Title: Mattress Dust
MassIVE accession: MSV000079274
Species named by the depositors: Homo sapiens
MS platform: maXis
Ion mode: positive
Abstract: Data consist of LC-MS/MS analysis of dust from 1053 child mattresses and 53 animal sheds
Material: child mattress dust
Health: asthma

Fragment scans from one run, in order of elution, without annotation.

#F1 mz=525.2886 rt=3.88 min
10-100%: 525.2886

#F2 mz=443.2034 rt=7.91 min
10-100%: 142.9385,363.2470,443.2043
0-10%: 437.1813

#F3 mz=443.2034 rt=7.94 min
10-100%: 142.9377,443.2025
0-10%: 363.2474

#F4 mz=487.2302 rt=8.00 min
10-100%: 407.2757,437.1820,487.2293
0-10%: 142.9378,365.1436,367.2796,368.2867,383.1560,401.1665,419.1772,438.1805

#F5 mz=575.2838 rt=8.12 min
10-100%: 575.2830
0-10%: 455.3378,495.3265

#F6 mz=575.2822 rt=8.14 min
10-100%: 575.2820
0-10%: 177.1107,455.3352,456.3345,495.3279

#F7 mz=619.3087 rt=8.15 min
10-100%: 619.3093
0-10%: 499.3633,500.3596

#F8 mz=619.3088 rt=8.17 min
10-100%: 619.3091
0-10%: 499.3588,500.3680,617.3676

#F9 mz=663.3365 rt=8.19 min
10-100%: 663.3352
0-10%: 133.0842,177.1076,543.3849,544.3856,661.3955

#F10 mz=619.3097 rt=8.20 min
10-100%: 617.3732,619.3103
0-10%: 133.0832,177.1098,239.0887,499.3539

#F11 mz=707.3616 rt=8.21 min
10-100%: 707.3613
0-10%: 133.0874,587.4109,588.3948,605.4218,606.4243,607.4272,705.4110

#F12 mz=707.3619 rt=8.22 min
10-100%: 707.3606
0-10%: 133.0849,587.4100,606.4152,607.4267,608.4354,705.4221

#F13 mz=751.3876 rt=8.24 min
10-100%: 751.3847
0-10%: 631.4306,632.4383,650.4590,749.4518

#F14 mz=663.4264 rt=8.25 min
10-100%: 663.4275
0-10%: 661.8926

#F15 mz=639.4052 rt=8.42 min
10-100%: 639.4062

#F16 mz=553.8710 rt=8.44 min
10-100%: 551.3546,552.3566
0-10%: 177.1116,465.2469

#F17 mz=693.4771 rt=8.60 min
10-100%: 693.4764

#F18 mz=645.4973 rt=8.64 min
10-100%: 133.0858,177.1126,257.2460,627.4689

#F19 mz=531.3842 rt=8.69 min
10-100%: 531.3854

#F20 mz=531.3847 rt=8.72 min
10-100%: 531.3832
0-10%: 473.3426

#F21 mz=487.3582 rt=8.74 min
10-100%: 487.3583
0-10%: 340.3535

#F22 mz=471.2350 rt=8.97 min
10-100%: 142.9381,471.2352
0-10%: 391.2818

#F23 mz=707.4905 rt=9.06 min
10-100%: 707.4903

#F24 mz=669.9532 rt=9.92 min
10-100%: 133.0840,144.0739,166.0897,177.1105,188.0993,232.1261,333.1812,377.2089

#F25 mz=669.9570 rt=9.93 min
10-100%: 131.0677,133.0848,144.0757,166.0900,177.1112,221.1438,333.1888,377.2102,657.3757

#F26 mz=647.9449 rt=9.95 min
10-100%: 133.0846,144.0743,166.0894,177.1115,289.1671,375.1957,377.2125,419.2277,421.2416

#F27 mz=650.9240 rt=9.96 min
10-100%: 144.0745,647.4759,648.4715,650.9231
0-10%: 133.0856,166.0871,333.1928

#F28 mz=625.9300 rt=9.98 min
10-100%: 117.0908,133.0859,144.0753,166.0882,177.1125,179.1179,221.1398,333.1893,377.2140,499.3609,613.3270

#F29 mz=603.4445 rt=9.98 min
10-100%: 603.4446
0-10%: 177.1122

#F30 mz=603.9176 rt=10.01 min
10-100%: 133.0865,144.0758,155.1024,166.0894,177.1136,188.1040,221.1392,289.1585,333.1857,377.2144,421.2436,551.2992

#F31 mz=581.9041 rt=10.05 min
10-100%: 133.0853,144.0763,166.0894,177.1141,178.1105,188.1022,221.1417,283.2594,333.1876,357.3342,377.2165,569.3156

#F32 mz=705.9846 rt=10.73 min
10-100%: 133.0850,144.0748,166.0892,177.1089,188.1013,221.1336,377.2066,421.2408

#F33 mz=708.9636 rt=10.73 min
10-100%: 166.0912,708.9609
0-10%: 133.0856,177.1099,188.1001,333.1855,377.2123,701.3969

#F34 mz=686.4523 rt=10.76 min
10-100%: 177.1136,686.4461
0-10%: 131.0722,133.0847,144.0765,166.0877,188.0980,377.2104,419.2226,421.2386

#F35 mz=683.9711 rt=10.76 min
10-100%: 102.0680,117.0918,133.0852,144.0756,166.0882,177.1117,188.1008,221.1323,265.1651,276.1534,333.1896,377.2076,421.2390

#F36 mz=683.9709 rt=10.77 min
10-100%: 133.0861,144.0761,166.0886,177.1104,188.1027,210.1100,289.1600,333.1801,421.2415

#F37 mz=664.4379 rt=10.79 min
10-100%: 664.4365
0-10%: 122.0631,133.0852,144.0743,166.0881,177.1087,188.1047,221.1378,333.1868,377.2116,419.2183,421.2394,499.3664

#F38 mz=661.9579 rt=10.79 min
10-100%: 111.1172,133.0851,144.0757,166.0868,177.1098,188.1008,210.1149,221.1346,333.1832,377.2108,378.2112,441.3197,613.3292

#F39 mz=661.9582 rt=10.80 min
10-100%: 102.0662,117.0907,124.0767,133.0852,135.1019,144.0774,166.0881,175.0946,177.1113,188.1013,221.1361,333.1893,377.2150,499.3596,613.3357,657.3586

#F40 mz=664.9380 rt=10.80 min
10-100%: 664.9398
0-10%: 133.0858,144.0752,166.0861,177.1125,188.1019,210.1111,232.1365,333.1934,375.1966,471.3336

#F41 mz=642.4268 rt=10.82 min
10-100%: 642.4224
0-10%: 133.0821,144.0768,177.1138,333.1858,515.3494

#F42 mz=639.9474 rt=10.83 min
10-100%: 124.0793,133.0858,144.0770,155.0960,166.0895,175.0959,177.1105,188.1026,210.1152,221.1391,265.1676,331.1716,333.1909,375.2037,377.2109,421.2378,465.2595,469.3517,486.3429

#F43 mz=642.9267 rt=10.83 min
10-100%: 642.9265
0-10%: 133.0868,144.0742,166.0872,177.1117,221.1365,333.1862,377.2133,421.2412

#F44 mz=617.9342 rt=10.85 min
10-100%: 133.0851,144.0758,155.0983,166.0885,177.1115,188.1032,210.1135,221.1373,232.1333,243.1254,333.1841,334.1921,377.2142,421.2413,427.3125,429.2890,569.3206,613.3358,615.4420

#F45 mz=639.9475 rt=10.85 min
10-100%: 133.0848,144.0771,166.0893,177.1120,221.1388,333.1784,377.2111,378.2157,419.2312

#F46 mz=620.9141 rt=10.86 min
10-100%: 620.9130
0-10%: 133.0862,144.0741,166.0884,177.1111,188.1008,221.1365,333.1934,334.1964,377.2192,421.2383,569.3083

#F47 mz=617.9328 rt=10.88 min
10-100%: 131.0651,133.0860,144.0760,166.0883,177.1113,188.1015,221.1357,333.1877,377.2149,421.2371,435.2196,513.3907,613.3384,615.4385

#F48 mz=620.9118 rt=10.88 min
10-100%: 133.0864,620.9114
0-10%: 144.0720,166.0906,333.1927,377.2132,569.3141,613.3416

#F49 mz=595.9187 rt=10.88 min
10-100%: 102.0647,133.0852,166.0898,177.1103,221.1375,377.2106,419.2294,421.2389

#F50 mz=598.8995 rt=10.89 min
10-100%: 598.8992
0-10%: 133.0871,144.0733,166.0885,177.1123,188.1037,289.1616,333.1901,377.2097

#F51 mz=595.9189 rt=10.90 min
10-100%: 124.0816,127.1485,133.0858,144.0754,166.0889,177.1104,188.1016,210.1127,221.1346,265.1693,289.1615,333.1825,377.2146,419.2265,421.2386,443.3045,463.2467,507.2736,569.3164,570.3073

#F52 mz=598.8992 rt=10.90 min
10-100%: 144.0724,598.8962
0-10%: 133.0849,177.1111,188.1024

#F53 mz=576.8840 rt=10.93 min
10-100%: 133.0848,144.0754,177.1112,576.8832
0-10%: 166.0845,222.1446

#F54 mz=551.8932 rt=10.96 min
10-100%: 133.0854,144.0759,166.0907,177.1114,188.1020,221.1351,333.1878,377.2084

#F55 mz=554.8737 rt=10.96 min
10-100%: 133.0870,554.8704
0-10%: 177.1106
